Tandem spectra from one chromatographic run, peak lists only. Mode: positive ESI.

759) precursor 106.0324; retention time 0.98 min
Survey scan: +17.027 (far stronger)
• 40.928:43
• 41.039:43
• 43.981:43
• 45.955:43
• 47.983:43
• 53.022:50
• 54.031:43
• 55.077:43
• 57.069:50
• 58.016:43
• 60.989:50
• 64.906:43
• 68.071:43
• 68.964:43
• 70.069:43
• 71.898:43
• 72.046:43
• 73.100:50
• 74.076:43
• 75.020:43
• 75.910:43
• 76.936:43
• 77.042:50
• 78.041:100
• 78.921:43
• 80.053:100
• 82.899:50
• 91.037:50

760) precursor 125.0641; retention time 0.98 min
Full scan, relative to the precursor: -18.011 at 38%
• 42.034:13
• 43.040:9
• 47.953:4
• 51.023:4
• 52.027:4
• 53.039:18
• 54.042:13
• 63.004:4
• 69.048:9
• 70.997:4
• 77.039:4
• 78.035:38
• 79.039:9
• 80.051:100
• 81.055:28
• 82.057:52
• 83.060:9
• 84.048:4
• 91.928:4
• 93.015:4
• 95.060:9
• 96.072:13
• 97.049:9
• 98.053:4
• 107.045:4
• 108.036:18
• 109.077:4
• 122.059:4

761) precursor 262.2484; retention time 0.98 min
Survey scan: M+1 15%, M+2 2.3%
• 43.056:3
• 45.035:3
• 57.072:9
• 70.067:22
• 71.089:6
• 88.079:45
• 102.095:19
• 156.180:3
• 200.208:100
• 244.235:7

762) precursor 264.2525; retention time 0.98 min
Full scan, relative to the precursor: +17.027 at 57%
• 41.042:6
• 47.025:11
• 57.075:6
• 70.067:11
• 71.068:6
• 75.053:6
• 88.078:59
• 89.085:6
• 90.081:6
• 92.127:6
• 101.063:6
• 102.093:23
• 105.078:6
• 117.982:6
• 122.047:6
• 130.044:6
• 131.073:6
• 136.066:6
• 150.119:6
• 156.182:11
• 157.175:6
• 176.058:6
• 200.208:100
• 202.218:29
• 206.087:6
• 244.237:11
• 262.247:68
• 264.253:11

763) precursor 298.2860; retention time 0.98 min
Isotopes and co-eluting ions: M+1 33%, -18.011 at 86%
• 41.039:7
• 45.034:7
• 55.057:50
• 56.050:81
• 57.076:7
• 58.034:7
• 60.046:14
• 67.055:35
• 68.048:7
• 69.072:28
• 70.068:7
• 79.059:14
• 81.073:21
• 82.067:21
• 83.086:28
• 93.075:28
• 95.089:21
• 96.085:14
• 97.109:14
• 99.083:14
• 105.073:14
• 107.092:14
• 109.104:14
• 121.105:14
• 136.067:28
• 250.261:28
• 262.267:35
• 280.268:100

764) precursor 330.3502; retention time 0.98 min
• 56.950:5
• 58.035:5
• 67.055:5
• 70.066:5
• 74.058:5
• 81.047:5
• 83.058:5
• 85.106:5
• 88.078:10
• 98.047:5
• 98.988:15
• 106.091:10
• 110.966:5
• 117.062:5
• 155.060:5
• 174.996:5
• 178.074:5
• 198.080:10
• 200.767:5
• 233.119:5
• 250.268:5
• 256.811:5
• 268.310:5
• 269.075:5
• 280.287:5
• 284.130:5
• 312.346:15
• 330.353:100

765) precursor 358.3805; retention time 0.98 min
• 75.961:16
• 89.062:16
• 102.083:16
• 105.077:16
• 110.939:16
• 135.977:16
• 153.066:16
• 163.870:16
• 207.091:32
• 239.873:14
• 240.215:14
• 240.738:14
• 241.054:14
• 242.155:16
• 243.188:14
• 244.000:14
• 245.061:14
• 245.237:14
• 245.909:14
• 246.127:14
• 260.912:16
• 290.704:16
• 312.336:16
• 330.363:16
• 333.381:16
• 340.366:16
• 341.108:49
• 358.385:100

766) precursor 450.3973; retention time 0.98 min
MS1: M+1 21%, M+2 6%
• 41.998:1
• 49.980:1
• 68.993:1
• 114.093:1
• 123.060:2
• 175.128:1
• 176.129:1
• 225.176:1
• 231.145:1
• 232.763:1
• 238.256:1
• 252.179:1
• 256.268:2
• 257.897:1
• 294.905:1
• 296.270:1
• 300.302:10
• 301.670:1
• 304.957:1
• 306.367:1
• 311.175:1
• 343.250:1
• 344.334:21
• 350.169:1
• 358.377:2
• 367.984:1
• 388.362:6
• 450.402:100

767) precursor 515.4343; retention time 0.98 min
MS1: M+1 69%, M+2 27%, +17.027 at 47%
• 43.919:8
• 55.021:15
• 66.022:8
• 143.019:31
• 207.089:8
• 256.142:8
• 266.917:8
• 300.309:8
• 307.271:8
• 325.946:7
• 328.093:7
• 329.028:7
• 334.213:7
• 344.334:23
• 358.989:8
• 365.774:8
• 380.076:8
• 382.241:8
• 388.351:15
• 393.873:8
• 397.241:8
• 398.208:8
• 412.249:8
• 443.168:8
• 450.399:100
• 489.238:8
• 500.163:8
• 508.774:8

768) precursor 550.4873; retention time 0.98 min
• 49.981:6
• 67.074:12
• 96.099:6
• 96.865:6
• 119.089:12
• 135.077:6
• 136.066:100
• 143.013:6
• 156.132:6
• 164.794:6
• 175.054:6
• 181.946:6
• 280.937:6
• 281.146:6
• 282.272:6
• 290.330:6
• 304.724:6
• 334.707:5
• 340.079:6
• 369.136:6
• 380.446:6
• 392.096:6
• 408.976:6
• 415.201:6
• 447.986:6
• 479.096:6
• 515.293:6
• 550.488:31

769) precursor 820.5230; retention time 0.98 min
• 129.877:7
• 184.080:100
• 255.789:7
• 268.096:7
• 285.160:3
• 307.943:3
• 311.860:3
• 321.952:3
• 322.133:3
• 323.325:3
• 328.093:3
• 331.025:3
• 334.221:3
• 343.227:3
• 455.306:7
• 493.978:3
• 550.482:7
• 586.553:7
• 591.844:7
• 623.994:3
• 637.434:10
• 679.583:29
• 761.479:7
• 772.572:7
• 773.549:10
• 793.509:7
• 802.565:7
• 803.572:7

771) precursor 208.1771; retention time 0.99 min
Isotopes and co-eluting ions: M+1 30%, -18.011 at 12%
• 41.041:5
• 58.079:5
• 59.049:15
• 63.009:5
• 69.074:10
• 70.024:5
• 91.057:84
• 103.054:5
• 105.080:5
• 106.066:10
• 111.108:5
• 117.077:10
• 120.088:15
• 124.014:5
• 128.053:5
• 133.074:5
• 134.110:5
• 139.001:5
• 150.121:5
• 160.808:5
• 162.042:5
• 165.121:10
• 178.141:10
• 190.168:5
• 191.897:5
• 192.150:20
• 193.158:40
• 208.180:100

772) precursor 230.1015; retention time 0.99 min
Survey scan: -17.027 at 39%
• 41.033:33
• 43.056:33
• 43.969:33
• 67.053:33
• 69.072:33
• 86.096:67
• 100.061:33
• 105.114:33
• 107.057:33
• 108.049:33
• 109.067:33
• 132.087:33
• 139.056:33
• 144.048:33
• 151.844:33
• 152.078:33
• 165.935:33
• 167.057:33
• 169.085:33
• 170.070:67
• 171.051:33
• 174.075:33
• 176.119:33
• 185.086:33
• 187.149:33
• 190.168:33
• 192.144:67
• 208.178:100

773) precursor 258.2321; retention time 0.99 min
• 40.033:50
• 66.942:50
• 74.949:50
• 84.082:50
• 86.976:50
• 95.091:50
• 100.063:50
• 105.071:50
• 106.050:50
• 111.123:50
• 117.076:50
• 130.060:50
• 131.084:50
• 132.077:50
• 137.118:50
• 146.100:50
• 151.920:50
• 159.125:50
• 177.096:50
• 184.219:50
• 184.996:50
• 196.158:50
• 200.136:100
• 207.759:50
• 212.114:50
• 213.077:50
• 230.167:50
• 246.800:50

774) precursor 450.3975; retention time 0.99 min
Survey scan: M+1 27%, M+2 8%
• 47.968:1
• 49.981:1
• 55.985:1
• 71.088:1
• 84.084:1
• 91.056:1
• 99.905:1
• 109.843:1
• 132.110:1
• 137.850:1
• 172.152:1
• 208.235:1
• 212.249:1
• 214.845:1
• 256.259:1
• 282.196:1
• 283.250:1
• 289.792:1
• 293.938:1
• 300.297:10
• 315.172:1
• 322.166:1
• 344.324:23
• 363.670:1
• 387.180:1
• 388.359:3
• 388.689:1
• 450.396:100

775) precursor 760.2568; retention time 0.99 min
• 184.080:100
• 185.082:7
• 186.085:2

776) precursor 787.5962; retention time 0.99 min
• 86.100:3
• 184.080:100
• 185.084:13
• 759.596:2
• 760.607:61

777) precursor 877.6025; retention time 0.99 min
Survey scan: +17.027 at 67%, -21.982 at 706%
• 184.078:34
• 185.084:4
• 581.916:4
• 604.551:4
• 632.561:4
• 646.239:4
• 734.578:4
• 787.641:100
• 822.615:4
• 847.632:4

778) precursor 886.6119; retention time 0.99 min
• 56.936:8
• 184.078:100
• 185.088:8
• 288.241:4
• 289.101:4
• 293.324:4
• 294.097:4
• 295.200:4
• 296.965:4
• 361.395:4
• 367.952:4
• 371.267:4
• 374.039:4
• 382.166:4
• 382.727:4
• 394.780:4
• 403.967:4
• 408.090:4
• 411.453:4
• 414.208:4
• 414.406:4
• 414.695:4
• 416.919:4
• 439.130:8
• 602.959:8
• 676.469:8
• 851.196:8
• 877.702:12

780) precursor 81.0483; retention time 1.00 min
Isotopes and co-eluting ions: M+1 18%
• 40.019:100
• 42.001:15
• 43.007:15
• 46.971:15
• 47.930:15
• 48.994:18
• 49.995:15
• 52.937:15
• 53.046:15
• 54.036:35
• 54.918:15
• 57.041:15
• 59.016:15
• 60.089:15
• 62.050:15
• 62.969:15
• 63.908:15
• 64.035:15
• 64.891:15
• 66.001:35
• 67.040:15
• 69.090:15
• 69.880:15
• 71.945:15
• 72.905:15
• 74.977:15
• 75.886:15
• 75.986:18

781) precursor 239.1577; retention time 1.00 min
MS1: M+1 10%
• 40.911:11
• 43.020:21
• 45.035:100
• 49.069:9
• 55.893:9
• 64.983:11
• 67.038:11
• 81.073:11
• 82.058:11
• 89.063:21
• 89.866:11
• 95.945:11
• 106.900:11
• 107.057:11
• 109.095:11
• 114.092:11
• 119.090:11
• 122.930:11
• 131.055:11
• 161.936:11
• 162.162:9
• 169.884:11
• 174.810:11
• 178.843:11
• 189.036:11
• 212.911:11
• 221.053:11
• 226.012:21

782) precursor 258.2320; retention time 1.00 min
• 55.057:33
• 56.087:33
• 57.069:33
• 58.050:33
• 61.012:33
• 62.972:33
• 67.057:33
• 71.088:33
• 73.018:33
• 84.086:67
• 89.059:33
• 91.059:33
• 100.918:33
• 101.954:33
• 103.057:33
• 104.111:33
• 105.073:100
• 105.866:33
• 107.089:33
• 117.074:67
• 119.086:33
• 120.074:33
• 128.929:33
• 129.076:100
• 130.068:67
• 134.172:33
• 142.890:33
• 258.229:67

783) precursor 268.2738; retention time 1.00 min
• 59.050:36
• 61.968:24
• 62.887:12
• 69.073:12
• 83.043:12
• 87.051:24
• 94.091:12
• 96.085:12
• 98.988:12
• 106.040:12
• 115.959:12
• 131.055:12
• 134.019:12
• 136.066:100
• 136.995:12
• 145.969:12
• 147.990:12
• 176.067:10
• 178.911:10
• 179.073:10
• 179.221:10
• 223.210:12
• 224.005:12
• 224.967:12
• 237.270:12
• 250.993:12
• 254.808:12
• 264.843:12

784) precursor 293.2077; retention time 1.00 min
• 49.972:50
• 61.974:50
• 70.067:50
• 76.056:50
• 83.086:50
• 95.891:50
• 96.044:50
• 101.065:50
• 106.014:100
• 107.039:50
• 118.964:50
• 123.063:50
• 130.061:50
• 135.099:50
• 141.906:50
• 151.126:50
• 156.132:50
• 158.190:50
• 163.063:50
• 177.146:50
• 201.984:50
• 207.077:50
• 237.149:50
• 241.076:50
• 243.057:50
• 250.210:50
• 251.113:50
• 260.983:50

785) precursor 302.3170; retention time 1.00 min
• 43.054:2
• 56.028:2
• 57.069:5
• 70.066:5
• 71.088:4
• 73.034:2
• 74.957:2
• 78.909:2
• 81.054:2
• 82.076:4
• 87.046:2
• 88.081:11
• 95.086:2
• 95.977:2
• 99.120:4
• 102.096:5
• 106.091:11
• 108.095:2
• 111.040:2
• 114.056:2
• 125.041:2
• 130.063:2
• 131.065:2
• 137.086:2
• 147.073:2
• 258.283:4
• 284.308:9
• 302.319:100

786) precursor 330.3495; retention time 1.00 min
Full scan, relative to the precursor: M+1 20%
• 47.006:13
• 52.000:13
• 57.069:26
• 62.056:13
• 68.041:13
• 70.066:13
• 79.021:13
• 86.899:13
• 88.082:13
• 98.986:38
• 102.092:26
• 106.098:13
• 123.064:13
• 128.956:26
• 133.058:13
• 143.883:13
• 151.913:13
• 164.978:13
• 173.212:13
• 174.790:13
• 177.813:13
• 182.081:13
• 198.094:13
• 199.195:13
• 233.819:13
• 248.785:13
• 302.312:100
• 312.339:38

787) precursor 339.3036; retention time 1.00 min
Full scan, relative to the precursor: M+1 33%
• 69.073:50
• 79.019:25
• 81.064:25
• 83.086:50
• 95.084:25
• 95.933:25
• 98.061:25
• 118.949:25
• 123.061:25
• 169.870:25
• 181.998:25
• 217.039:25
• 223.256:25
• 251.233:25
• 257.203:25
• 258.272:25
• 259.181:50
• 260.234:25
• 265.912:25
• 271.735:25
• 279.845:25
• 304.834:25
• 310.231:25
• 318.371:25
• 328.870:25
• 330.350:100
• 333.841:25
• 336.901:25

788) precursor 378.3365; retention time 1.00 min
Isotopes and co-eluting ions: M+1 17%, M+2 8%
• 70.069:5
• 96.055:5
• 129.044:2
• 129.957:2
• 135.087:5
• 138.999:2
• 143.130:2
• 144.165:2
• 144.822:2
• 144.976:2
• 146.122:5
• 153.083:2
• 162.954:2
• 165.802:2
• 166.195:2
• 167.141:2
• 168.213:2
• 169.881:2
• 171.018:2
• 176.129:2
• 179.110:5
• 184.213:5
• 228.242:7
• 262.738:5
• 272.266:88
• 316.301:31
• 360.314:7
• 378.333:100

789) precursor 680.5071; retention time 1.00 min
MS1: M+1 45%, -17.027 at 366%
• 170.009:10
• 173.129:10
• 178.045:10
• 184.080:20
• 186.108:10
• 189.159:10
• 209.006:10
• 221.264:10
• 235.033:10
• 240.128:10
• 272.268:20
• 312.923:20
• 329.845:20
• 353.903:10
• 369.212:10
• 371.681:10
• 372.836:10
• 374.445:10
• 378.333:31
• 389.130:10
• 390.278:10
• 390.786:10
• 391.665:10
• 393.254:10
• 512.276:31
• 551.342:20
• 607.419:41
• 663.465:100

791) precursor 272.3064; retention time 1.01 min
• 41.041:11
• 44.052:11
• 55.055:11
• 56.049:16
• 57.074:16
• 59.958:11
• 62.061:11
• 67.060:11
• 69.073:11
• 70.068:11
• 71.087:16
• 72.046:16
• 75.027:55
• 79.055:11
• 81.072:16
• 82.067:11
• 83.091:11
• 85.102:11
• 86.096:16
• 93.075:11
• 95.089:11
• 104.112:16
• 109.107:16
• 121.103:11
• 212.249:22
• 224.245:16
• 254.259:27
• 272.307:100

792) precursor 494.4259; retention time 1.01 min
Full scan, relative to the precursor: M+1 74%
• 72.050:4
• 104.108:4
• 160.963:4
• 180.058:2
• 182.802:4
• 184.083:8
• 211.906:2
• 222.189:2
• 224.893:2
• 228.773:2
• 230.219:2
• 233.989:2
• 236.935:2
• 238.267:2
• 240.960:2
• 241.779:2
• 242.930:2
• 243.158:2
• 243.905:2
• 245.240:2
• 300.309:4
• 344.087:4
• 344.329:8
• 384.186:4
• 388.359:8
• 414.314:4
• 478.152:4
• 494.425:100

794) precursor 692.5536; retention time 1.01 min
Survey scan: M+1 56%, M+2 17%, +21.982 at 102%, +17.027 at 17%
• 60.082:2
• 86.100:2
• 184.080:100
• 222.099:2
• 547.488:6
• 551.514:5
• 668.673:2
• 674.475:3
• 676.078:2
• 688.379:2
• 692.559:43

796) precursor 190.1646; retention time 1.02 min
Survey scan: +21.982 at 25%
• 76.081:33
• 79.052:33
• 90.045:29
• 91.056:100
• 119.971:29
• 120.961:29
• 121.115:29
• 123.038:33
• 123.889:29
• 124.167:29
• 128.048:33
• 129.006:29
• 130.064:33
• 131.083:29
• 131.896:29
• 132.849:29
• 133.081:29
• 135.998:29
• 136.102:29
• 137.928:29
• 140.823:33
• 142.066:29
• 143.881:29
• 145.862:29
• 147.063:29
• 148.080:29
• 148.849:29
• 162.058:33

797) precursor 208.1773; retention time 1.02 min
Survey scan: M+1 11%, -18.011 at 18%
• 41.041:17
• 56.052:4
• 57.072:8
• 58.034:4
• 59.052:8
• 65.042:8
• 68.053:4
• 69.070:12
• 77.041:4
• 81.076:4
• 82.064:4
• 86.061:4
• 91.053:65
• 94.070:4
• 95.091:4
• 103.055:8
• 105.074:8
• 106.069:12
• 115.067:4
• 117.073:17
• 119.084:4
• 120.086:8
• 121.035:4
• 131.094:8
• 134.107:4
• 192.146:21
• 193.150:34
• 208.176:100

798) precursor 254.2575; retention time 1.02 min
• 65.041:67
• 69.068:67
• 79.054:33
• 87.051:33
• 89.061:33
• 91.055:33
• 141.078:33
• 158.077:29
• 158.875:29
• 159.867:29
• 160.976:29
• 166.159:29
• 166.866:29
• 168.038:33
• 169.993:29
• 173.901:29
• 174.829:29
• 175.141:29
• 177.126:29
• 178.941:29
• 179.814:29
• 179.960:29
• 181.897:29
• 187.074:29
• 187.805:29
• 188.113:29
• 193.145:33
• 208.174:100

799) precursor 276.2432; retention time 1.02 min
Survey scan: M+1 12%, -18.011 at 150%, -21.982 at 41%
• 41.040:9
• 56.050:9
• 57.070:37
• 58.066:9
• 69.068:9
• 70.067:9
• 81.073:9
• 84.082:42
• 86.094:18
• 88.079:13
• 89.078:13
• 91.057:22
• 100.116:9
• 105.073:46
• 106.089:9
• 107.092:9
• 115.058:9
• 117.074:74
• 119.089:13
• 129.073:13
• 143.098:9
• 144.099:9
• 146.110:9
• 157.107:9
• 159.125:42
• 174.135:9
• 202.168:18
• 258.231:100

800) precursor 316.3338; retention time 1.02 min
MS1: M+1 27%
• 57.073:6
• 69.039:12
• 70.063:12
• 71.087:12
• 81.071:12
• 81.992:6
• 83.053:6
• 85.034:12
• 86.096:6
• 88.077:18
• 89.028:6
• 91.053:12
• 99.046:6
• 102.099:6
• 103.043:6
• 105.075:6
• 106.088:30
• 107.087:12
• 107.887:6
• 108.929:6
• 111.049:6
• 129.054:18
• 130.064:6
• 135.087:30
• 256.106:24
• 272.312:18
• 276.290:18
• 316.331:100

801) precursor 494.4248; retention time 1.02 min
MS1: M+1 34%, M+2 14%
• 40.952:4
• 94.882:4
• 119.087:4
• 120.081:4
• 129.108:4
• 165.005:4
• 174.146:4
• 200.881:4
• 213.884:4
• 216.104:4
• 238.252:4
• 287.733:4
• 303.342:4
• 304.297:4
• 316.338:8
• 318.760:4
• 323.386:4
• 342.212:4
• 344.327:21
• 344.668:4
• 364.211:4
• 365.908:4
• 386.246:4
• 388.356:12
• 395.060:8
• 398.382:4
• 422.117:4
• 494.425:100

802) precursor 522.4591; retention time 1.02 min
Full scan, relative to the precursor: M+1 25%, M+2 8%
• 75.017:4
• 101.104:4
• 119.095:4
• 125.118:4
• 125.879:4
• 147.165:4
• 149.912:4
• 154.191:4
• 260.229:4
• 266.850:4
• 285.283:4
• 290.359:4
• 342.930:4
• 343.816:4
• 350.027:4
• 359.248:4
• 372.353:9
• 377.382:4
• 398.079:4
• 416.408:9
• 425.963:4
• 426.305:4
• 436.501:4
• 446.078:4
• 494.428:22
• 505.328:4
• 512.731:4
• 522.457:100

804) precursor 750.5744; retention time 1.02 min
• 86.098:4
• 184.081:51
• 305.969:2
• 361.294:4
• 563.523:2
• 609.530:2
• 704.545:100
• 750.567:5

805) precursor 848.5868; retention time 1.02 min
• 160.903:20
• 169.213:20
• 184.081:100
• 185.078:20
• 204.967:20
• 208.980:20
• 251.795:20
• 278.063:20
• 287.180:20
• 339.889:20
• 371.134:20
• 389.365:20
• 390.292:20
• 418.679:20
• 419.494:20
• 423.964:20
• 435.797:20
• 446.530:20
• 448.349:20
• 449.698:20
• 472.764:20
• 484.553:40
• 489.748:20
• 541.340:20
• 562.763:20
• 580.754:20
• 582.940:20
• 830.583:60

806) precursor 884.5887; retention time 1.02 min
• 184.078:100
• 185.080:3
• 385.302:3
• 470.296:3
• 615.712:3
• 695.554:3
• 825.568:5
• 830.595:3
• 848.631:5

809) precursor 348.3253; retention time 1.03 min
• 88.078:29
• 98.990:15
• 100.949:7
• 102.100:7
• 106.089:7
• 111.050:15
• 113.039:7
• 114.951:7
• 118.972:7
• 122.124:7
• 125.986:7
• 126.879:7
• 129.057:7
• 130.071:7
• 131.059:7
• 144.933:7
• 159.043:7
• 171.835:7
• 172.822:7
• 176.991:7
• 178.115:7
• 186.024:7
• 199.942:7
• 242.954:15
• 256.277:45
• 284.308:29
• 302.322:100
• 330.314:15

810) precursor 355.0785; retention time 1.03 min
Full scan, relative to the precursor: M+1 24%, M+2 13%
• 99.050:11
• 141.075:11
• 150.029:6
• 151.059:6
• 152.045:6
• 152.835:6
• 153.005:11
• 155.093:6
• 157.937:6
• 162.128:6
• 164.050:6
• 167.987:6
• 168.849:6
• 169.078:6
• 172.830:6
• 176.067:6
• 180.063:6
• 181.041:6
• 189.047:6
• 194.013:6
• 197.059:17
• 206.947:11
• 261.033:100
• 271.089:11
• 273.099:22
• 274.107:11
• 284.095:11
• 355.078:43

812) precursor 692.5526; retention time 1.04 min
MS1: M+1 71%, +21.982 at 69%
• 184.080:100
• 549.522:3
• 551.524:3
• 690.578:2
• 692.555:34

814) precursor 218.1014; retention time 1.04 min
• 41.039:17
• 42.034:5
• 43.056:20
• 44.052:10
• 45.035:5
• 55.054:3
• 57.071:36
• 58.996:3
• 70.068:67
• 71.087:16
• 88.078:100
• 102.093:28
• 106.089:39
• 130.068:3
• 144.087:4
• 145.077:26
• 147.058:5
• 156.185:4
• 174.192:7
• 200.210:24

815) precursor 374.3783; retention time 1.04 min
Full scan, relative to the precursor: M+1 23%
• 43.057:5
• 88.079:5
• 91.057:5
• 102.095:5
• 123.064:5
• 124.062:11
• 125.068:5
• 145.077:5
• 150.947:3
• 159.049:3
• 159.199:3
• 168.056:3
• 172.907:3
• 174.187:3
• 174.816:3
• 175.019:3
• 177.094:3
• 181.022:3
• 181.823:3
• 204.884:3
• 205.202:3
• 208.077:3
• 218.224:5
• 269.012:5
• 312.336:59
• 326.359:5
• 356.379:8
• 374.376:100

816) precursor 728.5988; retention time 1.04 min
• 86.096:2
• 184.078:100
• 587.527:2

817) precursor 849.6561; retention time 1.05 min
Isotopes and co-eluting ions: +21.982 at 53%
• 184.078:100
• 185.086:15
• 289.012:10
• 317.985:10
• 333.723:5
• 333.836:5
• 335.332:5
• 337.200:5
• 337.864:5
• 341.412:5
• 343.899:5
• 347.235:5
• 349.202:5
• 351.045:5
• 352.276:5
• 353.147:5
• 353.324:5
• 357.181:5
• 447.459:10
• 533.400:10
• 575.715:10
• 578.392:10
• 585.484:10
• 627.748:10
• 670.091:10
• 728.553:58
• 747.586:10
• 831.612:15

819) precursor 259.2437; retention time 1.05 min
• 49.000:100
• 67.063:100
• 86.100:100
• 94.992:100
• 97.069:100
• 101.061:100
• 105.075:100
• 111.127:100
• 117.079:100
• 122.109:100
• 157.112:100
• 158.089:86
• 161.013:86
• 161.209:86
• 167.035:86
• 169.023:86
• 171.848:86
• 172.110:86
• 174.901:86
• 179.809:86
• 180.125:86
• 185.072:86
• 187.189:100
• 190.100:86
• 191.914:86
• 192.908:100
• 205.792:100
• 207.819:100

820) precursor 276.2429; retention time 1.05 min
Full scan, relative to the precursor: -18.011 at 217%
• 41.043:8
• 42.032:8
• 44.051:8
• 57.070:36
• 58.074:8
• 70.070:8
• 71.089:12
• 72.074:8
• 79.057:8
• 81.071:16
• 83.087:8
• 84.082:99
• 85.064:8
• 86.099:65
• 88.079:8
• 89.082:12
• 91.056:97
• 100.113:16
• 102.093:8
• 105.075:50
• 106.092:8
• 117.073:100
• 119.087:20
• 132.082:12
• 143.088:16
• 159.121:22
• 202.165:12
• 258.234:98

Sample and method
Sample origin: Homo sapiens
MS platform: ABI Sciex 6600 TripleTOF
Genotype: YEATS6 knockdown
Strain: MCF-7
Material: breast cancer cells
Run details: chromatography: Reversed phase; ACQUITY UPLC BEH Amide (100 x 2.1mm,1.7um); sample source: MCF-7 cell
Title: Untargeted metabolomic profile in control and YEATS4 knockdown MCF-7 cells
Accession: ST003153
